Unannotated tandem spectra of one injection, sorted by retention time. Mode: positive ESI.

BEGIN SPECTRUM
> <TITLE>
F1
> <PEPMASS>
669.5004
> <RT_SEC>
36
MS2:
m=622.029 i=999 / m=602.021 i=290 / m=623.028 i=208 /
m=540.014 i=188 / m=477.982 i=100 / m=659.969 i=92 /
m=621.919 i=63 / m=603.042 i=61 / m=133.969 i=53 /
m=558.003 i=51
END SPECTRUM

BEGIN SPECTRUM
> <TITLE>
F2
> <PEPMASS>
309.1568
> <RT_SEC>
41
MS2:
m=275.094 i=999 / m=181.049 i=936 / m=225.076 i=773 /
m=231.061 i=486 / m=276.093 i=370 / m=260.067 i=333 /
m=129.027 i=224 / m=203.036 i=184 / m=226.077 i=153 /
m=220.033 i=151
END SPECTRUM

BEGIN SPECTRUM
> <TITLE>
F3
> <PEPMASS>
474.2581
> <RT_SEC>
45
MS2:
m=222.113 i=999 / m=474.258 i=241 / m=223.115 i=107 /
m=123.045 i=103 / m=165.054 i=98 / m=236.127 i=71 /
m=457.248 i=33 / m=456.247 i=31 / m=293.185 i=26 /
m=310.213 i=23
END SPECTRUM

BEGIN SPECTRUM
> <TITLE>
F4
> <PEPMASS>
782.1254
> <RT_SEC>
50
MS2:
m=144.081 i=999 / m=622.029 i=186 / m=145.084 i=108 /
m=161.109 i=87 / m=623.033 i=31 / m=162.114 i=18 /
m=143.077 i=11
END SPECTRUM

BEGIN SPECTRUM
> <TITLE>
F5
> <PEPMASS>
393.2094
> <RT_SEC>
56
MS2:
m=393.208 i=999 / m=223.061 i=285 / m=137.059 i=78 /
m=153.017 i=76 / m=247.064 i=73 / m=280.973 i=71 /
m=209.045 i=66 / m=149.020 i=61 / m=265.960 i=49 /
m=103.055 i=49
END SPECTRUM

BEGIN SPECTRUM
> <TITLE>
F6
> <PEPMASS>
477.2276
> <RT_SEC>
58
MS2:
m=477.228 i=999 / m=221.079 i=249 / m=319.191 i=66 /
m=280.085 i=61 / m=332.199 i=61 / m=204.106 i=56 /
m=408.228 i=54
END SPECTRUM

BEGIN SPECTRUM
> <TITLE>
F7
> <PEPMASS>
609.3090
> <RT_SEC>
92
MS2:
m=609.309 i=999 / m=416.075 i=47 / m=182.085 i=35 /
m=121.097 i=32 / m=333.147 i=30
END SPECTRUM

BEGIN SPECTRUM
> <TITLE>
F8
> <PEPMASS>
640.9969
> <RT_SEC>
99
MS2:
m=602.028 i=999 / m=603.023 i=160 / m=540.007 i=120 /
m=562.010 i=116 / m=582.005 i=111 / m=517.995 i=110 /
m=617.970 i=88 / m=500.003 i=80 / m=540.994 i=75 /
m=538.000 i=72
END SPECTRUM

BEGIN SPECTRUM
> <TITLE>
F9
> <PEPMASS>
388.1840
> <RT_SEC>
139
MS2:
m=191.071 i=999 / m=133.064 i=547 / m=388.189 i=243 /
m=192.074 i=119 / m=233.093 i=97 / m=163.081 i=69 /
m=353.151 i=66 / m=371.154 i=66 / m=354.141 i=64 /
m=121.066 i=62
END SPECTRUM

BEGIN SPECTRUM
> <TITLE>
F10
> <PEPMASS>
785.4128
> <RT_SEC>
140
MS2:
m=785.416 i=999 / m=331.081 i=444 / m=332.083 i=161 /
m=343.087 i=39 / m=495.119 i=33 / m=167.074 i=32 /
m=660.338 i=30 / m=197.137 i=27 / m=98.989 i=22 /
m=493.136 i=21
END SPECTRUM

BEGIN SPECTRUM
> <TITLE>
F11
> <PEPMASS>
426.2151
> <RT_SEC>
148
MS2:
m=180.105 i=999 / m=426.219 i=663 / m=273.039 i=599 /
m=262.130 i=469 / m=339.219 i=330 / m=133.068 i=318 /
m=391.192 i=303 / m=361.178 i=288 / m=175.027 i=281 /
m=261.132 i=281
END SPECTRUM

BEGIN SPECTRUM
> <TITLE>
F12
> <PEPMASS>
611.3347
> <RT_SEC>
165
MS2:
m=470.266 i=999 / m=345.180 i=836 / m=611.340 i=810 /
m=486.264 i=645 / m=487.258 i=211 / m=471.271 i=202 /
m=346.184 i=164 / m=133.088 i=127 / m=609.317 i=95 /
m=349.179 i=86
END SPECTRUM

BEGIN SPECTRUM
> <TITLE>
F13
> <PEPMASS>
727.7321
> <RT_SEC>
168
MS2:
m=187.143 i=999 / m=120.080 i=233 / m=230.081 i=228 /
m=215.140 i=222 / m=349.148 i=129 / m=377.152 i=119 /
m=136.074 i=95 / m=250.168 i=91 / m=528.845 i=88 /
m=129.101 i=86
END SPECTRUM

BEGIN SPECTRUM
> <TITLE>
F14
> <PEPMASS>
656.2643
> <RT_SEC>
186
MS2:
m=195.066 i=999 / m=207.066 i=434 / m=343.163 i=122 /
m=151.038 i=98 / m=595.206 i=88 / m=261.137 i=85 /
m=152.072 i=81 / m=147.045 i=77 / m=621.994 i=69 /
m=653.349 i=66
END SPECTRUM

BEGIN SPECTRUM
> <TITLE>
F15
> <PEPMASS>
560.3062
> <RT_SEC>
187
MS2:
m=558.378 i=999 / m=560.312 i=757 / m=133.086 i=73 /
m=177.112 i=59 / m=557.298 i=30 / m=145.101 i=26 /
m=144.067 i=21 / m=557.810 i=21 / m=187.040 i=20 /
m=270.118 i=18
END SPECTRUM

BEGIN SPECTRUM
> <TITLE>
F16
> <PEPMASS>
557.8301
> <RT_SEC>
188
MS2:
m=133.086 i=999 / m=177.114 i=836 / m=180.110 i=446 /
m=398.338 i=321 / m=265.162 i=318 / m=185.052 i=300 /
m=423.124 i=297 / m=295.131 i=291 / m=280.059 i=277 /
m=169.075 i=274
END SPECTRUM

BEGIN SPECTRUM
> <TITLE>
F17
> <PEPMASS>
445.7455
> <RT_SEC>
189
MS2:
m=398.341 i=999 / m=445.748 i=716 / m=399.343 i=337 /
m=400.349 i=57 / m=98.097 i=46 / m=430.335 i=44 /
m=380.331 i=23 / m=372.729 i=21 / m=147.120 i=17 /
m=253.199 i=16
END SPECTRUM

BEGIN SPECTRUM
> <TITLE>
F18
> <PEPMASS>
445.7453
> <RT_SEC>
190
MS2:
m=430.331 i=999 / m=398.342 i=401 / m=445.748 i=298 /
m=399.343 i=163 / m=431.334 i=58 / m=128.070 i=46 /
m=98.097 i=33 / m=273.219 i=27 / m=161.134 i=26 /
m=255.209 i=24
END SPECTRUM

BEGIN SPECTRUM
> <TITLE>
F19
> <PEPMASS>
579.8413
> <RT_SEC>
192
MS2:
m=133.085 i=999 / m=177.110 i=931 / m=560.393 i=502 /
m=255.212 i=478 / m=561.386 i=293 / m=229.046 i=261 /
m=144.078 i=244 / m=89.058 i=237 / m=578.324 i=198 /
m=193.078 i=187
END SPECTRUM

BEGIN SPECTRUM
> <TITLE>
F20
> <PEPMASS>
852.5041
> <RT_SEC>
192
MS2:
m=852.510 i=999 / m=850.494 i=108
END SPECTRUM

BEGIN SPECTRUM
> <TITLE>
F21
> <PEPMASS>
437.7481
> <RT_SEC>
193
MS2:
m=398.343 i=999 / m=399.346 i=475 / m=437.747 i=240 /
m=229.045 i=170 / m=380.331 i=152 / m=202.107 i=126 /
m=98.099 i=104 / m=281.112 i=104 / m=286.961 i=104 /
m=107.047 i=92
END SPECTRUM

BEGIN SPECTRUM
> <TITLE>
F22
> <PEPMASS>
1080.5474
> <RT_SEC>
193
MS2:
m=852.509 i=999 / m=853.514 i=469 / m=854.517 i=139 /
m=855.520 i=19 / m=852.344 i=13
END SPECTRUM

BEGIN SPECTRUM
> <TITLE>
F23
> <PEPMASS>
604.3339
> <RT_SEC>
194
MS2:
m=604.337 i=999 / m=133.085 i=46 / m=177.113 i=29 /
m=601.327 i=28 / m=601.827 i=26 / m=144.077 i=19 /
m=188.102 i=16 / m=221.142 i=15 / m=398.338 i=9 /
m=89.060 i=8
END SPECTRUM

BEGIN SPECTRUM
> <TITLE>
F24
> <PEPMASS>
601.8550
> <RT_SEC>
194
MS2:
m=133.086 i=999 / m=177.112 i=939 / m=144.077 i=360 /
m=221.138 i=308 / m=166.088 i=165 / m=89.060 i=153 /
m=188.102 i=136 / m=283.173 i=131 / m=419.223 i=123 /
m=331.172 i=111
END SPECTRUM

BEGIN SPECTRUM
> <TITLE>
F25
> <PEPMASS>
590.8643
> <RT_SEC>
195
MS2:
m=468.247 i=999 / m=345.182 i=754 / m=470.266 i=514 /
m=344.174 i=239 / m=177.113 i=199 / m=469.256 i=188 /
m=133.084 i=174 / m=343.166 i=142 / m=166.087 i=96 /
m=346.185 i=86
END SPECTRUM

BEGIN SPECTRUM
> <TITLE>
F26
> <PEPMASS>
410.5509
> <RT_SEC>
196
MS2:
m=367.143 i=999 / m=261.100 i=258 / m=107.047 i=226 /
m=207.055 i=190 / m=233.068 i=179 / m=251.084 i=113 /
m=189.042 i=95 / m=277.100 i=80 / m=339.215 i=78 /
m=368.145 i=75
END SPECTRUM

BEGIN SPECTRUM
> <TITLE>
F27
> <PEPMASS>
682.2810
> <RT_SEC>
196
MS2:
m=221.081 i=999 / m=207.065 i=307 / m=222.085 i=106 /
m=179.070 i=100 / m=147.044 i=75 / m=682.281 i=63 /
m=623.212 i=56 / m=177.055 i=41 / m=208.070 i=37 /
m=175.039 i=33
END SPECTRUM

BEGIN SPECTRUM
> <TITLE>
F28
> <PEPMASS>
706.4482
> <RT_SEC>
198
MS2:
m=706.452 i=999 / m=704.437 i=117
END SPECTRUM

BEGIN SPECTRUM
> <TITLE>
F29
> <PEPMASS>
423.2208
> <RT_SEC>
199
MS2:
m=295.143 i=999 / m=296.146 i=549 / m=233.072 i=188 /
m=251.077 i=173 / m=207.053 i=125 / m=297.147 i=101 /
m=222.111 i=100 / m=189.040 i=97 / m=321.115 i=93 /
m=277.095 i=90
END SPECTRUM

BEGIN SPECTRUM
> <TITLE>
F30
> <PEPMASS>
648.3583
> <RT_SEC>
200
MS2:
m=648.362 i=999 / m=645.853 i=32 / m=177.112 i=28 /
m=133.086 i=27 / m=645.354 i=21 / m=144.077 i=17 /
m=646.358 i=17 / m=188.104 i=11 / m=166.090 i=10 /
m=221.137 i=10
END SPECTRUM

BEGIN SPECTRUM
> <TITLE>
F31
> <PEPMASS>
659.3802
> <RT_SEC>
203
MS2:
m=133.085 i=999 / m=177.111 i=659 / m=221.140 i=228 /
m=89.059 i=180 / m=144.079 i=109 / m=309.187 i=95 /
m=178.117 i=82 / m=166.088 i=79 / m=134.090 i=75 /
m=287.154 i=66
END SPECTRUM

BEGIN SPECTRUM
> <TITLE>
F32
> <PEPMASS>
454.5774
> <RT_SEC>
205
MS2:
m=277.094 i=999 / m=251.080 i=939 / m=199.079 i=890 /
m=207.051 i=747 / m=133.083 i=648 / m=233.068 i=619 /
m=163.026 i=580 / m=177.111 i=539 / m=189.042 i=458 /
m=321.122 i=386
END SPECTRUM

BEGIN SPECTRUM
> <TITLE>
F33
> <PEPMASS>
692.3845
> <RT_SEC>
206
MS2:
m=692.386 i=999 / m=133.086 i=31 / m=689.379 i=31 /
m=177.112 i=25 / m=690.379 i=21 / m=144.076 i=20 /
m=166.090 i=20 / m=689.883 i=20 / m=188.102 i=14 /
m=221.136 i=7
END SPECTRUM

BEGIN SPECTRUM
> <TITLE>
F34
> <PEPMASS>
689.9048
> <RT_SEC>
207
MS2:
m=133.085 i=999 / m=177.112 i=938 / m=144.076 i=649 /
m=166.090 i=400 / m=221.137 i=373 / m=188.104 i=317 /
m=89.059 i=287 / m=265.161 i=161 / m=210.118 i=132 /
m=309.194 i=110
END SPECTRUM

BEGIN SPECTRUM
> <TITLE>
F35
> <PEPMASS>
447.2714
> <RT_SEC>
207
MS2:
m=430.331 i=999 / m=431.333 i=237 / m=128.070 i=173 /
m=133.087 i=82 / m=273.220 i=58 / m=161.133 i=53 /
m=177.114 i=35 / m=255.212 i=34 / m=89.059 i=31 /
m=100.074 i=26
END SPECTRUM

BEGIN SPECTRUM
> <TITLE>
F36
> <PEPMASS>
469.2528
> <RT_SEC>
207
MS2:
m=233.070 i=999 / m=251.079 i=760 / m=277.098 i=629 /
m=133.085 i=548 / m=469.259 i=512 / m=207.052 i=493 /
m=467.254 i=461 / m=177.112 i=443 / m=147.045 i=360 /
m=321.124 i=328
END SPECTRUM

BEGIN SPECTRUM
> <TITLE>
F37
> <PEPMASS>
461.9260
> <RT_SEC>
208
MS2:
m=133.085 i=999 / m=177.113 i=431 / m=89.059 i=399 /
m=277.096 i=327 / m=251.081 i=261 / m=207.054 i=247 /
m=297.122 i=243 / m=199.093 i=220 / m=144.078 i=212 /
m=391.197 i=193
END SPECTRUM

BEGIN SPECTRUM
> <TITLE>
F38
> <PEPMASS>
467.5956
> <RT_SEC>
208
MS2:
m=222.112 i=999 / m=251.081 i=977 / m=147.044 i=853 /
m=277.095 i=775 / m=233.070 i=622 / m=177.114 i=619 /
m=207.049 i=603 / m=133.084 i=577 / m=174.071 i=500 /
m=144.076 i=352
END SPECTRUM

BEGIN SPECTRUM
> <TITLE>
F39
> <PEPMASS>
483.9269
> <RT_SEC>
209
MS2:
m=483.931 i=999 / m=482.258 i=613 / m=481.926 i=549 /
m=133.085 i=321 / m=277.096 i=297 / m=233.069 i=286 /
m=177.112 i=275 / m=251.079 i=271 / m=207.053 i=192 /
m=189.044 i=143
END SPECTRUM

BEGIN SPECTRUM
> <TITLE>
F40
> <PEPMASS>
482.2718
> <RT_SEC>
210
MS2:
m=277.095 i=999 / m=133.085 i=988 / m=233.068 i=979 /
m=177.112 i=860 / m=251.079 i=661 / m=207.054 i=451 /
m=196.085 i=382 / m=221.142 i=300 / m=177.052 i=298 /
m=262.125 i=292
END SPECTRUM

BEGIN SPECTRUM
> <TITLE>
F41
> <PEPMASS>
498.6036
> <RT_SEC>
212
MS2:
m=498.606 i=999 / m=496.602 i=516 / m=496.935 i=499 /
m=177.111 i=175 / m=133.085 i=169 / m=251.080 i=142 /
m=233.069 i=137 / m=277.094 i=126 / m=207.054 i=94 /
m=144.077 i=81
END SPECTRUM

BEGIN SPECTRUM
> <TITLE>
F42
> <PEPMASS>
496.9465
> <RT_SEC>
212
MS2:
m=177.112 i=999 / m=133.086 i=776 / m=277.096 i=661 /
m=233.070 i=582 / m=251.080 i=521 / m=144.077 i=413 /
m=218.100 i=404 / m=174.073 i=403 / m=207.053 i=334 /
m=240.113 i=321
END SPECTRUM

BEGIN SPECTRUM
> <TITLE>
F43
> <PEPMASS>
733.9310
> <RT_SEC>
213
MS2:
m=133.086 i=999 / m=177.111 i=752 / m=144.077 i=439 /
m=221.137 i=280 / m=166.091 i=257 / m=188.104 i=248 /
m=89.057 i=131 / m=283.175 i=118 / m=175.094 i=109 /
m=309.190 i=107
END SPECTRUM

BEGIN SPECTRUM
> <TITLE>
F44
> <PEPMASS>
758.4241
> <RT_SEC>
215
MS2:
m=758.428 i=999 / m=755.419 i=36 / m=133.086 i=36 /
m=177.112 i=35 / m=166.090 i=27 / m=144.076 i=24 /
m=188.103 i=22 / m=755.920 i=19 / m=756.420 i=12 /
m=221.140 i=11
END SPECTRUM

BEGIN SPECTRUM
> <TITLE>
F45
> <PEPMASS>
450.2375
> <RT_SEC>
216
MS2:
m=325.153 i=999 / m=326.158 i=189 / m=430.331 i=116 /
m=431.335 i=86 / m=310.131 i=82 / m=250.110 i=48 /
m=251.116 i=42 / m=450.236 i=38 / m=126.091 i=32 /
m=128.070 i=26
END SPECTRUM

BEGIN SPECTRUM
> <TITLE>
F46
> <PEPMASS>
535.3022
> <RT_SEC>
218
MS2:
m=133.086 i=999 / m=177.111 i=840 / m=221.137 i=280 /
m=89.060 i=271 / m=144.076 i=241 / m=188.102 i=209 /
m=166.088 i=152 / m=196.088 i=146 / m=331.172 i=140 /
m=391.195 i=133
END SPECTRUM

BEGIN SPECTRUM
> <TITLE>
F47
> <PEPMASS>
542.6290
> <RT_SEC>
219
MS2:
m=542.632 i=999 / m=540.961 i=310 / m=540.627 i=295 /
m=133.085 i=110 / m=177.112 i=93 / m=144.078 i=66 /
m=166.090 i=49 / m=188.103 i=41 / m=233.068 i=32 /
m=221.139 i=31
END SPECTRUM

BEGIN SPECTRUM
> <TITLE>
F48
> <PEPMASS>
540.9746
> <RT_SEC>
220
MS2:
m=133.085 i=999 / m=177.112 i=839 / m=144.077 i=511 /
m=188.103 i=312 / m=166.090 i=293 / m=89.059 i=262 /
m=277.098 i=249 / m=251.079 i=202 / m=525.286 i=197 /
m=221.140 i=196
END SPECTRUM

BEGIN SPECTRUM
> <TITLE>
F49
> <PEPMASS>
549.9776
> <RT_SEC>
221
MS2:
m=133.085 i=999 / m=177.112 i=836 / m=144.077 i=413 /
m=221.137 i=321 / m=166.089 i=277 / m=89.058 i=249 /
m=188.103 i=188 / m=174.073 i=151 / m=196.087 i=127 /
m=525.289 i=122
END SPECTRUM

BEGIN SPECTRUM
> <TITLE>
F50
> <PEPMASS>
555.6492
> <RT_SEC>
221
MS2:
m=133.085 i=999 / m=177.112 i=922 / m=144.077 i=634 /
m=166.091 i=437 / m=188.102 i=401 / m=89.059 i=285 /
m=221.138 i=258 / m=233.069 i=240 / m=277.094 i=209 /
m=196.086 i=178
END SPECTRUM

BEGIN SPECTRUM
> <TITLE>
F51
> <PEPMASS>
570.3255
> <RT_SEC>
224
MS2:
m=177.112 i=999 / m=133.085 i=957 / m=144.077 i=513 /
m=166.090 i=463 / m=221.138 i=366 / m=188.103 i=355 /
m=89.060 i=295 / m=218.099 i=175 / m=210.116 i=158 /
m=251.078 i=154
END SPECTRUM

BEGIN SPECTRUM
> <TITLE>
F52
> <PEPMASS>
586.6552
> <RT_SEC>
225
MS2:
m=586.658 i=999 / m=584.653 i=214 / m=584.989 i=202 /
m=133.085 i=86 / m=144.077 i=70 / m=177.112 i=67 /
m=166.090 i=43 / m=188.103 i=42 / m=89.059 i=26 /
m=221.138 i=26
END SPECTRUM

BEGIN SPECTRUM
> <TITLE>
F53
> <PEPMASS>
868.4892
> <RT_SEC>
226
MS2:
m=868.494 i=999 / m=285.077 i=427 / m=133.087 i=272 /
m=177.109 i=135 / m=575.238 i=93 / m=286.079 i=63 /
m=265.162 i=56 / m=139.040 i=53 / m=180.101 i=52 /
m=293.185 i=51
END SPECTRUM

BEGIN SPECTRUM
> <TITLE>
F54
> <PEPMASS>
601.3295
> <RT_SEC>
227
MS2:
m=601.334 i=999 / m=599.330 i=200 / m=599.663 i=197 /
m=133.085 i=81 / m=144.077 i=74 / m=177.112 i=70 /
m=188.104 i=66 / m=166.091 i=58 / m=210.117 i=38 /
m=221.138 i=27
END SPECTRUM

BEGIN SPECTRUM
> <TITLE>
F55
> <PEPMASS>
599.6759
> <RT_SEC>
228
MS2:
m=133.085 i=999 / m=177.112 i=942 / m=144.078 i=552 /
m=166.090 i=519 / m=221.138 i=348 / m=188.103 i=324 /
m=89.060 i=248 / m=210.115 i=238 / m=102.067 i=149 /
m=146.094 i=125
END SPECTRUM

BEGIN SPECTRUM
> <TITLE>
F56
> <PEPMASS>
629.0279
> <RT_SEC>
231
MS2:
m=133.085 i=999 / m=166.090 i=826 / m=144.077 i=817 /
m=177.111 i=730 / m=188.102 i=430 / m=210.117 i=400 /
m=221.138 i=375 / m=232.131 i=229 / m=613.340 i=146 /
m=89.062 i=144
END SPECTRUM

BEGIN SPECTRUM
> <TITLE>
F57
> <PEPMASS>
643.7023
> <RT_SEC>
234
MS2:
m=133.085 i=999 / m=177.110 i=643 / m=221.139 i=558 /
m=89.061 i=422 / m=188.103 i=308 / m=144.078 i=247 /
m=602.023 i=224 / m=613.343 i=216 / m=166.093 i=209 /
m=437.235 i=186
END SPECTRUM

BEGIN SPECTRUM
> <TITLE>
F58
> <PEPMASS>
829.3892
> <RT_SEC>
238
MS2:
m=250.155 i=999 / m=829.395 i=138 / m=338.183 i=130 /
m=251.155 i=130 / m=356.195 i=108 / m=146.059 i=86 /
m=312.211 i=77 / m=293.125 i=67 / m=723.339 i=63 /
m=310.185 i=53
END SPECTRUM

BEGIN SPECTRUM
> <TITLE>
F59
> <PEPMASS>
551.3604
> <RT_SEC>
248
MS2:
m=426.275 i=999 / m=301.190 i=616 / m=300.182 i=491 /
m=551.359 i=455 / m=427.277 i=272 / m=299.176 i=218 /
m=302.193 i=106 / m=549.343 i=79 / m=425.265 i=63 /
m=428.282 i=48
END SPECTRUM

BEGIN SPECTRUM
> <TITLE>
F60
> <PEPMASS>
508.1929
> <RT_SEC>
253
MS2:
m=165.055 i=999 / m=285.112 i=633 / m=133.063 i=462 /
m=303.128 i=149 / m=166.056 i=128 / m=304.125 i=124 /
m=232.096 i=105 / m=286.115 i=76 / m=100.075 i=75 /
m=145.099 i=69
END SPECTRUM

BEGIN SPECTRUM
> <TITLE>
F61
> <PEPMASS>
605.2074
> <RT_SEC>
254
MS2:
m=480.131 i=999 / m=464.220 i=456 / m=465.226 i=313 /
m=166.087 i=303 / m=315.050 i=251 / m=481.130 i=245 /
m=482.142 i=162 / m=589.299 i=161 / m=299.139 i=138 /
m=301.152 i=136
END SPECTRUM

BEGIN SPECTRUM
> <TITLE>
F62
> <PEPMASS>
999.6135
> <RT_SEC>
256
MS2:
m=437.304 i=999 / m=235.133 i=647 / m=455.316 i=538 /
m=391.298 i=453 / m=453.302 i=385 / m=201.164 i=377 /
m=481.295 i=375 / m=187.147 i=369 / m=203.179 i=337 /
m=435.291 i=313
END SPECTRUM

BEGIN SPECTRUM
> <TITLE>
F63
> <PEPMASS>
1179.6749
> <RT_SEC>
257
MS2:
m=437.306 i=999 / m=455.315 i=900 / m=481.294 i=619 /
m=453.298 i=544 / m=391.300 i=509 / m=419.294 i=405 /
m=409.308 i=379 / m=471.312 i=325 / m=451.281 i=321 /
m=456.319 i=299
END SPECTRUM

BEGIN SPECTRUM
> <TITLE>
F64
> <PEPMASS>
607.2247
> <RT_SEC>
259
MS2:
m=315.050 i=999 / m=316.056 i=168 / m=168.103 i=143 /
m=293.184 i=73 / m=180.102 i=63 / m=480.129 i=54 /
m=465.227 i=43 / m=589.301 i=26 / m=589.342 i=23 /
m=331.228 i=21
END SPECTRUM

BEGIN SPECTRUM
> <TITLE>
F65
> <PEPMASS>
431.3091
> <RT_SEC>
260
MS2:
m=414.334 i=999 / m=412.319 i=386 / m=112.076 i=296 /
m=415.341 i=233 / m=273.220 i=165 / m=161.133 i=157 /
m=163.111 i=147 / m=255.211 i=146 / m=413.327 i=130 /
m=271.205 i=102
END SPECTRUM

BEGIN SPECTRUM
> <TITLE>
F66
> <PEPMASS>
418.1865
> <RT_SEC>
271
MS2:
m=244.095 i=999 / m=289.129 i=575 / m=130.064 i=292 /
m=245.100 i=167 / m=290.133 i=83 / m=274.108 i=42 /
m=287.115 i=24 / m=243.088 i=24 / m=242.121 i=21 /
m=123.042 i=21
END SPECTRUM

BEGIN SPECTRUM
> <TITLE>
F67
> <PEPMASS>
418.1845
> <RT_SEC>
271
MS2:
m=244.096 i=999 / m=289.130 i=556 / m=130.064 i=298 /
m=245.099 i=140 / m=290.131 i=86 / m=131.068 i=46 /
m=243.087 i=44 / m=274.105 i=21 / m=287.117 i=21 /
m=230.119 i=20
END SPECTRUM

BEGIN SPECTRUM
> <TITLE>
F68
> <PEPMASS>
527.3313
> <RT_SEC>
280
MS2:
m=527.335 i=999 / m=209.084 i=70 / m=229.197 i=64 /
m=135.117 i=62 / m=525.280 i=60 / m=173.132 i=52 /
m=134.105 i=48 / m=325.160 i=47 / m=339.172 i=47 /
m=311.159 i=47
END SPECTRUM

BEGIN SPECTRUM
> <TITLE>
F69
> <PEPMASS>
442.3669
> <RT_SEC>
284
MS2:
m=442.368 i=999 / m=137.057 i=34 / m=404.324 i=33 /
m=179.108 i=31 / m=221.134 i=31 / m=213.123 i=31 /
m=127.089 i=29 / m=339.221 i=28 / m=215.180 i=27 /
m=251.084 i=27
END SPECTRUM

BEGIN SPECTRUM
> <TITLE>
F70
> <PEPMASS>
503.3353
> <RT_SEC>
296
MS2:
m=255.185 i=999 / m=256.189 i=327 / m=379.260 i=100 /
m=503.334 i=68 / m=380.268 i=60 / m=257.198 i=52 /
m=378.255 i=37 / m=227.147 i=22 / m=241.163 i=20 /
m=256.139 i=20
END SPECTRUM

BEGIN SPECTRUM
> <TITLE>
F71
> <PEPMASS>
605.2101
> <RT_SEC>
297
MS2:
m=480.128 i=999 / m=481.131 i=296 / m=315.050 i=138 /
m=482.135 i=69 / m=605.213 i=47 / m=479.123 i=30 /
m=126.090 i=26 / m=316.052 i=23 / m=406.088 i=19 /
m=178.085 i=14
END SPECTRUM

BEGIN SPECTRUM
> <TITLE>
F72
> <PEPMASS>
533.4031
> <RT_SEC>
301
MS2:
m=533.404 i=999 / m=531.367 i=132 / m=130.066 i=109 /
m=472.343 i=103 / m=175.120 i=102 / m=152.075 i=97 /
m=377.236 i=88 / m=278.147 i=81 / m=286.199 i=78 /
m=383.291 i=76
END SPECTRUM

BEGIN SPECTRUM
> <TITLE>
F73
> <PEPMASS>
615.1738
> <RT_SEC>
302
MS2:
m=615.180 i=999 / m=166.087 i=186 / m=148.077 i=141 /
m=556.157 i=130 / m=557.179 i=75 / m=180.102 i=70 /
m=301.150 i=61 / m=613.276 i=54 / m=268.184 i=45 /
m=207.108 i=45
END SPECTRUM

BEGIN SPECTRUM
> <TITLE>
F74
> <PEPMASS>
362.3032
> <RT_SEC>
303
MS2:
m=270.241 i=999 / m=362.305 i=621 / m=91.053 i=367 /
m=271.245 i=258 / m=339.220 i=117 / m=193.053 i=68 /
m=283.132 i=58 / m=220.110 i=48 / m=107.075 i=48 /
m=337.198 i=44
END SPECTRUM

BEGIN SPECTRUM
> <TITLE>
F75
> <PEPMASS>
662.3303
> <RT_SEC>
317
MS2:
m=341.184 i=999 / m=121.065 i=579 / m=203.114 i=256 /
m=342.186 i=218 / m=204.122 i=151 / m=220.121 i=145 /
m=122.069 i=117 / m=324.182 i=75 / m=343.183 i=56 /
m=162.092 i=52
END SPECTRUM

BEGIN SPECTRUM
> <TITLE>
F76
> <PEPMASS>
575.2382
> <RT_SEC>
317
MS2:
m=450.153 i=999 / m=330.098 i=606 / m=451.156 i=269 /
m=331.101 i=98 / m=312.083 i=97 / m=270.077 i=66 /
m=355.251 i=44 / m=452.154 i=43 / m=381.183 i=40 /
m=166.090 i=39
END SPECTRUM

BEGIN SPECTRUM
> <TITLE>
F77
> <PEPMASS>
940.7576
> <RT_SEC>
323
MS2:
m=187.107 i=999 / m=188.109 i=137 / m=209.092 i=123 /
m=129.102 i=107 / m=298.137 i=77 / m=499.284 i=64 /
m=242.187 i=50 / m=316.151 i=42 / m=181.097 i=41 /
m=720.358 i=32
END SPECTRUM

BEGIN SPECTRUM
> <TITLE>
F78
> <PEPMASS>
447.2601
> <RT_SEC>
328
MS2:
m=389.220 i=999 / m=346.167 i=846 / m=345.158 i=629 /
m=374.194 i=351 / m=361.189 i=316 / m=390.229 i=273 /
m=347.168 i=256 / m=318.136 i=250 / m=329.166 i=233 /
m=359.172 i=221
END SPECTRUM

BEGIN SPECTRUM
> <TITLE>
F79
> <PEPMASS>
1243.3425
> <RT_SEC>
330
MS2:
m=187.107 i=999 / m=1243.353 i=300 / m=499.285 i=238 /
m=316.152 i=201 / m=213.111 i=195 / m=173.084 i=190 /
m=651.280 i=160 / m=129.099 i=146 / m=199.097 i=143 /
m=155.071 i=130
END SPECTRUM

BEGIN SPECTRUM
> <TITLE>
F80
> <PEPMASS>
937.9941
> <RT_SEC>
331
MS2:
m=187.107 i=999 / m=129.101 i=309 / m=209.091 i=145 /
m=619.371 i=135 / m=180.102 i=109 / m=188.105 i=105 /
m=298.138 i=102 / m=189.114 i=75 / m=173.084 i=74 /
m=242.184 i=60
END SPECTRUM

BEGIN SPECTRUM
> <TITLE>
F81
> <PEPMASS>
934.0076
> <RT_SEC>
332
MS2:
m=187.106 i=999 / m=129.101 i=159 / m=188.110 i=115 /
m=209.093 i=108 / m=316.150 i=74 / m=499.284 i=71 /
m=181.099 i=53 / m=298.136 i=52 / m=428.246 i=51 /
m=612.365 i=44
END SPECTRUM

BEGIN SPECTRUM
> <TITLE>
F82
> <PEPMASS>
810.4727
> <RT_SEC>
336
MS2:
m=354.117 i=999 / m=810.483 i=392 / m=196.095 i=381 /
m=372.128 i=257 / m=355.121 i=132 / m=247.167 i=126 /
m=205.195 i=109 / m=191.181 i=101 / m=261.183 i=95 /
m=393.354 i=71
END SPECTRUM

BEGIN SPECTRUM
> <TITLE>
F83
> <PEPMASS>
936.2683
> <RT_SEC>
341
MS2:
m=201.124 i=999 / m=202.126 i=134 / m=500.212 i=112 /
m=129.102 i=104 / m=387.133 i=97 / m=187.108 i=91 /
m=155.070 i=88 / m=599.293 i=85 / m=472.220 i=74 /
m=499.281 i=71
END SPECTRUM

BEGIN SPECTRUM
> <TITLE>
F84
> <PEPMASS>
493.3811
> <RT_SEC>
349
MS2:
m=475.367 i=999 / m=493.375 i=773 / m=476.373 i=457 /
m=457.358 i=392 / m=196.061 i=365 / m=165.090 i=293 /
m=472.305 i=256 / m=205.120 i=157 / m=178.052 i=156 /
m=336.284 i=155
END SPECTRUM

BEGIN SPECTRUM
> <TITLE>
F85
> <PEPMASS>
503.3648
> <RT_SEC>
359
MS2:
m=503.371 i=999 / m=501.353 i=245 / m=501.310 i=91 /
m=175.144 i=74 / m=240.128 i=73 / m=247.086 i=70 /
m=342.268 i=70 / m=207.108 i=67 / m=485.349 i=66 /
m=243.078 i=65
END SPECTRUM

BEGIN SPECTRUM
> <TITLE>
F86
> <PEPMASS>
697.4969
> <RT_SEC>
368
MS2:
m=413.264 i=999 / m=414.267 i=281 / m=307.223 i=165 /
m=415.272 i=41 / m=308.223 i=28 / m=454.289 i=11 /
m=392.747 i=11 / m=431.278 i=11
END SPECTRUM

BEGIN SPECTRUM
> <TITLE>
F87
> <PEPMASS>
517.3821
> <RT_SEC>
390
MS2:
m=517.380 i=999 / m=487.374 i=193 / m=515.365 i=180 /
m=488.374 i=64 / m=447.233 i=43 / m=356.293 i=42 /
m=105.066 i=25 / m=351.247 i=23 / m=413.206 i=22 /
m=121.063 i=22
END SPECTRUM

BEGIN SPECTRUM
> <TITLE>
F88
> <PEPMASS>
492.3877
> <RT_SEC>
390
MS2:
m=184.072 i=999 / m=104.107 i=309 / m=492.384 i=160 /
m=196.058 i=104 / m=178.046 i=69 / m=165.089 i=68 /
m=132.100 i=61 / m=125.002 i=59 / m=185.076 i=57 /
m=476.310 i=54
END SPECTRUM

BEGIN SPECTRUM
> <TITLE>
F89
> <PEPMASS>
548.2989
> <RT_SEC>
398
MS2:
m=548.295 i=999 / m=530.279 i=136 / m=180.102 i=95 /
m=546.345 i=95 / m=439.312 i=63 / m=494.015 i=60 /
m=165.093 i=55 / m=300.189 i=52 / m=448.255 i=52 /
m=325.174 i=51
END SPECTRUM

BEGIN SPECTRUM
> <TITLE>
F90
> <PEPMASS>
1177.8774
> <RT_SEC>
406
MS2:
m=357.276 i=999 / m=358.280 i=250 / m=375.287 i=168 /
m=785.588 i=98 / m=339.266 i=60 / m=786.592 i=49 /
m=376.291 i=42 / m=359.283 i=30 / m=767.579 i=20 /
m=340.269 i=15
END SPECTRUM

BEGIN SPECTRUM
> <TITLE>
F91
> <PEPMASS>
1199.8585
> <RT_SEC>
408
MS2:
m=415.279 i=999 / m=416.283 i=237 / m=807.570 i=106 /
m=808.574 i=46 / m=417.286 i=36 / m=433.290 i=35 /
m=809.570 i=13 / m=434.294 i=10
END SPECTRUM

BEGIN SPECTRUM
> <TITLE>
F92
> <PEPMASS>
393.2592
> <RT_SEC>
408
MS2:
m=393.258 i=999 / m=95.088 i=110 / m=333.239 i=92 /
m=215.175 i=88 / m=93.069 i=85 / m=357.279 i=81 /
m=191.100 i=73 / m=185.128 i=64 / m=151.075 i=63 /
m=105.070 i=61
END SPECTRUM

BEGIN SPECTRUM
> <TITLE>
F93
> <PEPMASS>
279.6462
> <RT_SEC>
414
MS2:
m=184.071 i=999 / m=124.998 i=330 / m=104.105 i=317 /
m=198.966 i=302 / m=162.946 i=301 / m=136.931 i=282 /
m=216.977 i=263 / m=172.950 i=260 / m=180.956 i=228 /
m=154.942 i=198
END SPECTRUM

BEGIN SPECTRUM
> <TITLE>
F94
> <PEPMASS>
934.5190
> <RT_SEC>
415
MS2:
m=542.319 i=999 / m=371.136 i=517 / m=484.220 i=465 /
m=483.245 i=402 / m=543.323 i=386 / m=597.304 i=322 /
m=104.107 i=214 / m=274.086 i=209 / m=456.225 i=147 /
m=485.218 i=139
END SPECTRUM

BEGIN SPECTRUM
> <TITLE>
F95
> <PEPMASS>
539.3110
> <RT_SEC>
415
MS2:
m=483.246 i=999 / m=104.107 i=693 / m=146.981 i=269 /
m=337.273 i=252 / m=184.071 i=153 / m=473.195 i=147 /
m=337.204 i=137 / m=502.329 i=98 / m=240.098 i=64 /
m=484.244 i=63
END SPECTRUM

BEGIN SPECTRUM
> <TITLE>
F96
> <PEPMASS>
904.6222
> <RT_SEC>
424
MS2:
m=313.272 i=999 / m=454.290 i=809 / m=436.280 i=246 /
m=455.294 i=144 / m=314.274 i=133 / m=393.236 i=87 /
m=282.278 i=83 / m=216.061 i=57 / m=437.284 i=46 /
m=397.309 i=33
END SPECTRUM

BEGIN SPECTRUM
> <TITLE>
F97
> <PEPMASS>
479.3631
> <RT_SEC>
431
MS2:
m=144.080 i=999 / m=165.090 i=884 / m=348.288 i=331 /
m=205.120 i=256 / m=339.288 i=219 / m=142.085 i=195 /
m=166.094 i=133 / m=203.103 i=128 / m=349.293 i=120 /
m=336.289 i=96
END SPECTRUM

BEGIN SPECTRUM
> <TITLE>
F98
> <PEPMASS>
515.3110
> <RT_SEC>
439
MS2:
m=459.245 i=999 / m=104.105 i=525 / m=313.272 i=328 /
m=146.981 i=191 / m=184.073 i=100 / m=478.321 i=77 /
m=216.976 i=56 / m=314.275 i=47 / m=415.224 i=47 /
m=162.943 i=47
END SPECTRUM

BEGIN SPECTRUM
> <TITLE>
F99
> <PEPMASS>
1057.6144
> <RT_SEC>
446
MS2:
m=1057.618 i=999 / m=155.072 i=123 / m=339.281 i=79 /
m=401.172 i=76 / m=205.107 i=58 / m=307.149 i=58 /
m=403.159 i=53 / m=145.056 i=53 / m=177.122 i=52 /
m=419.283 i=51
END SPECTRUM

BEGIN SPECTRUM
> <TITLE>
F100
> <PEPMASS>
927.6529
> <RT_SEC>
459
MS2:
m=335.186 i=999 / m=353.197 i=555 / m=317.175 i=285 /
m=595.399 i=244 / m=336.190 i=189 / m=596.401 i=124 /
m=613.408 i=116 / m=354.200 i=93 / m=631.418 i=92 /
m=371.207 i=79
END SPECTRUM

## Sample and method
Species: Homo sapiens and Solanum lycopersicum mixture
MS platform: maXis
Study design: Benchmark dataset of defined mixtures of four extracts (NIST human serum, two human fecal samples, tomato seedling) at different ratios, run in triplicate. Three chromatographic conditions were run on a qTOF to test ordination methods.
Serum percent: 0
Material: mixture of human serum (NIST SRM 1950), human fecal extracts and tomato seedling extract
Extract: 70/30 methanol/water, SPE Oasis HLB
Title: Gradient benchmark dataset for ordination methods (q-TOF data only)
